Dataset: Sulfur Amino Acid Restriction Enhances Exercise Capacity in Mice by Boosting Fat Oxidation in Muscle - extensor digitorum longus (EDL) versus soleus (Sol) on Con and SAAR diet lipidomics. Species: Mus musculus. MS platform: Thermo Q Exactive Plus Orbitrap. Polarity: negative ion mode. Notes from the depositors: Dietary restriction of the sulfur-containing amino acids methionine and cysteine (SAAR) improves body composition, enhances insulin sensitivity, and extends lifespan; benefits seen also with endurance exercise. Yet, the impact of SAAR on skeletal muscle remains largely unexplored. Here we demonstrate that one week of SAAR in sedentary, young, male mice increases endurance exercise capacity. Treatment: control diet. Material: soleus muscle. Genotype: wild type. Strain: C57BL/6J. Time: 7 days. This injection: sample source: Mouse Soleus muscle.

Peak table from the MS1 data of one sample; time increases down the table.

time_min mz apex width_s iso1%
9.23 331.177 1.4e4 37 -
9.23 539.432 1.3e4 12 -
9.23 704.964 1.1e4 22 -
9.25 297.280 1.5e4 15 -
9.25 355.177 1.3e4 21 -
9.25 409.333 1.2e4 12 -
9.25 341.207 1.1e4 15 -
9.27 214.190 5.7e4 21 -
9.27 758.629 5.7e4 12 -
9.27 379.322 3.8e4 18 -
9.27 284.232 1.8e4 6 -
9.30 755.653 1.3e5 10 54
9.30 413.291 7.2e4 9 26
9.30 731.609 6.7e4 10 46
9.30 461.292 5.8e4 9 -
9.30 458.028 2.4e4 6 -
9.30 460.025 2.3e4 6 -
9.30 295.190 1.7e4 24 -
9.30 326.279 1.6e4 28 -
9.30 301.864 1.6e4 56 -
9.30 200.950 1.4e4 21 -
9.30 426.323 1.4e4 7 -
9.30 988.577 1.3e4 9 -
9.32 437.291 5.1e4 9 -
9.32 379.189 4.3e4 9 -
9.32 309.186 3.6e4 7 -
9.32 358.297 3.0e4 9 -
9.32 362.982 2.4e4 157 -
9.32 863.067 2.1e4 100 -
9.32 855.616 1.7e4 7 -
9.32 341.234 1.5e4 22 -
9.32 487.307 1.3e4 7 -
9.35 219.176 1.6e5 15 16
9.35 875.583 8.6e4 10 73
9.35 562.313 3.4e4 9 -
9.35 734.570 2.1e4 7 -
9.35 463.342 1.9e4 7 -
9.35 439.265 1.7e4 9 -
9.35 357.265 1.6e4 13 -
9.35 527.256 1.3e4 13 -
9.37 437.268 6.4e4 13 -
9.37 608.394 3.4e4 7 -
9.37 202.904 2.5e4 142 -
9.37 857.628 2.3e4 6 -
9.37 624.389 2.1e4 15 -
9.37 542.179 1.7e4 6 -
9.37 353.232 1.4e4 9 -
9.37 396.093 1.4e4 9 -
9.40 411.348 1.1e5 12 27
9.40 427.355 8.8e4 10 27
9.40 430.328 3.6e4 9 -
9.40 403.310 3.4e4 12 -
9.40 401.291 1.6e4 12 -
9.40 373.011 1.2e4 12 -
9.40 415.234 1.1e4 10 -
9.42 275.202 5.2e4 15 -
9.42 503.315 4.8e4 13 -
9.42 395.244 3.5e4 21 -
9.42 606.342 3.1e4 10 -
9.42 451.343 2.2e4 9 -
9.42 263.202 1.8e4 13 -
9.42 297.171 1.7e4 9 -
9.42 396.147 1.3e4 25 -
9.42 425.328 1.2e4 15 -
9.45 419.317 3.0e4 7 -
9.45 449.255 1.9e4 6 -
9.45 206.906 1.9e4 94 -
9.45 737.404 1.6e4 7 -
9.47 317.212 8.9e4 20 -
9.47 201.905 2.5e4 130 -
9.47 293.140 1.5e4 19 -
9.47 347.152 1.3e4 9 -
9.50 255.176 1.6e5 10 19
9.50 367.189 1.4e5 12 19
9.50 237.165 6.8e4 10 -
9.50 691.399 6.7e4 7 37
9.50 451.380 6.6e4 15 32
9.50 369.301 5.9e4 12 -
9.50 446.028 5.2e4 7 -
9.50 448.025 4.6e4 7 -
9.50 449.192 3.6e4 7 -
9.50 718.417 3.3e4 9 -
9.50 397.369 2.7e4 6 -
9.50 313.275 2.3e4 10 -
9.50 681.980 1.9e4 26 -
9.50 718.576 1.7e4 38 -
9.50 265.947 1.6e4 24 -
9.50 209.082 1.6e4 41 -
9.50 554.284 1.6e4 25 -
9.50 231.124 1.5e4 15 -
9.52 655.422 1.9e5 9 41
9.52 251.202 8.7e4 12 -
9.52 695.313 7.1e4 9 37
9.52 273.186 5.7e4 10 -
9.52 285.243 4.9e4 13 -
9.52 219.892 4.6e4 27 -
9.52 377.214 4.1e4 7 -
9.52 239.181 3.7e4 9 -
9.52 928.556 3.5e4 38 71
9.52 241.072 2.4e4 23 -
